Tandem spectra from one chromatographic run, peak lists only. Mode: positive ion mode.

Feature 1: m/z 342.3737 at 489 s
strong (>30%): 58.066 301.142 342.373
medium (5-30%): 91.932 302.145
weak (<5%): 57.071 59.061 62.061 69.071 71.086 80.948 283.263 324.364

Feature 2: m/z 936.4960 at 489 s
strong (>30%): 184.074
medium (5-30%): 86.097 125.000 185.077 936.501
weak (<5%): 71.074 83.050 104.108 179.107 183.183 198.091 219.175 877.519 900.504

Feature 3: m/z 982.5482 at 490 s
strong (>30%): 184.074
medium (5-30%): 86.097 125.000 982.556
weak (<5%): 71.074 91.929 98.985 104.108 185.077

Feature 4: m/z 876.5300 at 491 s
strong (>30%): 184.074
medium (5-30%): 86.097 125.000 876.531
weak (<5%): 71.074 91.930 98.985 104.108 185.077

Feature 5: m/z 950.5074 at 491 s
strong (>30%): 184.074
medium (5-30%): 86.097 125.000 185.077 950.507
weak (<5%): 71.074 87.100 91.932 98.985 104.108 198.090 912.530 913.524 914.537 915.525

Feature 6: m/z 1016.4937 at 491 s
strong (>30%): 184.074
medium (5-30%): 86.097 125.000 1016.492
weak (<5%): 71.074 91.927 91.934 98.985 104.108 185.077 198.089 259.170

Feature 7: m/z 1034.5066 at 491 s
strong (>30%): 184.074
medium (5-30%): 86.097 91.932 125.000 185.078 1034.503
weak (<5%): 98.985 104.108

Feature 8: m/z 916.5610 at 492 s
strong (>30%): 184.074
medium (5-30%): 86.097 125.000 848.561
weak (<5%): 91.933 104.107 185.077 849.559 880.576 881.581

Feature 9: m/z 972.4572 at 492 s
strong (>30%): 184.074
medium (5-30%): 86.097 125.000 185.077 972.457
weak (<5%): 71.074 87.101 98.985 104.108 198.090 936.475

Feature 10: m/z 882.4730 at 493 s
strong (>30%): 184.074
medium (5-30%): 86.097 125.000 185.077 882.476
weak (<5%): 71.074 91.930 104.108

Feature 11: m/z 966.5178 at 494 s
strong (>30%): 184.074
medium (5-30%): 86.097 91.930 125.000 259.170 930.531
weak (<5%): 71.074 98.985 104.108 185.078 203.108 260.173 276.241 898.510 931.533 945.295

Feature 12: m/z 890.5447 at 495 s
strong (>30%): 184.074
medium (5-30%): 86.097 91.931 125.000 890.542
weak (<5%): 73.029 104.108 185.077

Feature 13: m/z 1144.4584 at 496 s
strong (>30%): 184.074
medium (5-30%): 86.097 125.000 185.078 1144.458
weak (<5%): 91.932 98.985 104.108 198.089 478.328 1071.495 1107.469 1108.457 1139.342

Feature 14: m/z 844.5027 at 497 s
strong (>30%): 184.074
medium (5-30%): 86.097 125.000 844.501
weak (<5%): 60.082 71.074 91.931 104.107 185.077

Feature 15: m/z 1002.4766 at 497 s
strong (>30%): 184.074
medium (5-30%): 86.097 91.932 125.000 185.077 1002.476
weak (<5%): 71.074 87.101 98.985 104.108

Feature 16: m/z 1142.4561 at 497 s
strong (>30%): 184.074
medium (5-30%): 86.097 91.932 125.000 1106.472 1142.458
weak (<5%): 98.985 104.107 185.078 198.090 934.814 1070.498

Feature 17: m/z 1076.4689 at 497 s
strong (>30%): 184.074
medium (5-30%): 86.097 91.934 125.000 185.077 198.090 1040.491 1076.473
weak (<5%): 91.927 98.985 104.108 327.067 359.236 467.378 478.331 1004.514 1041.494 1058.751

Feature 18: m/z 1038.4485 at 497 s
strong (>30%): 184.074
medium (5-30%): 86.097 91.929 125.000 185.077 1038.458
weak (<5%): 104.107

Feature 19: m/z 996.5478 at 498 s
strong (>30%): 184.074
medium (5-30%): 86.097 125.000 185.077
weak (<5%): 71.074 104.108 198.089 922.593 960.552

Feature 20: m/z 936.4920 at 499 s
strong (>30%): 184.074
medium (5-30%): 86.097 125.000 185.077 936.497
weak (<5%): 71.074 91.932 98.985 104.108 174.202 347.815 403.091 638.308 900.502

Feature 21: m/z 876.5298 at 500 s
strong (>30%): 184.074
medium (5-30%): 86.097 125.000 876.530
weak (<5%): 71.074 91.929 91.935 104.108 185.077

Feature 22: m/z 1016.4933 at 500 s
strong (>30%): 184.074 1016.494
medium (5-30%): 86.097 125.000 185.078 198.089
weak (<5%): 71.074 98.985 104.107 139.016

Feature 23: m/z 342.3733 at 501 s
strong (>30%): 301.142
medium (5-30%): 58.066 302.145 342.374
weak (<5%): 57.071 59.061 62.061 71.087 85.102 91.933 256.232 283.265 324.363

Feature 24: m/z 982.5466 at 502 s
strong (>30%): 184.074
medium (5-30%): 86.097 125.000 982.552
weak (<5%): 71.074 98.985 104.108 185.078 198.090 946.559

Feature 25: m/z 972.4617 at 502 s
strong (>30%): 184.074
medium (5-30%): 86.097 125.000 185.077 972.458
weak (<5%): 71.074 87.100 91.933 98.985 104.108 198.090 898.507 900.506 936.477

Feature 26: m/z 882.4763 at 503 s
strong (>30%): 184.074
medium (5-30%): 86.097 125.000 185.078 882.479
weak (<5%): 71.074 87.100 91.930 98.985 104.108

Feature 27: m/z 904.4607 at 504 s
strong (>30%): 86.097 184.074
medium (5-30%): 125.000 146.982 611.465 612.473
weak (<5%): 67.055 71.074 81.071 91.929 91.935 95.086 104.108 185.077 647.448 721.396 845.383 846.508

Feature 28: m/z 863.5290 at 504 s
strong (>30%): 184.074
medium (5-30%): 86.097 91.933 125.000
weak (<5%): 60.065 60.082 88.113 185.077 290.902 551.258 592.890 626.915 789.141 820.392

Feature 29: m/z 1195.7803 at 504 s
strong (>30%): 184.074
medium (5-30%): 86.097 125.000 1195.773
weak (<5%): 95.086 242.911 290.063 527.021 793.524

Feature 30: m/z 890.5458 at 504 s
strong (>30%): 184.074
medium (5-30%): 86.097 125.000 890.547
weak (<5%): 71.074 104.107 185.077 671.526

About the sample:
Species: Homo sapiens
Mass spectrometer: Q-Exactive
Preparation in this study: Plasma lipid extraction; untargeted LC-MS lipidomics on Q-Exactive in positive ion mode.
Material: plasma
Method: positive mode LC-MS, Q-Exactive
Clinical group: early-stage lung cancer
Project: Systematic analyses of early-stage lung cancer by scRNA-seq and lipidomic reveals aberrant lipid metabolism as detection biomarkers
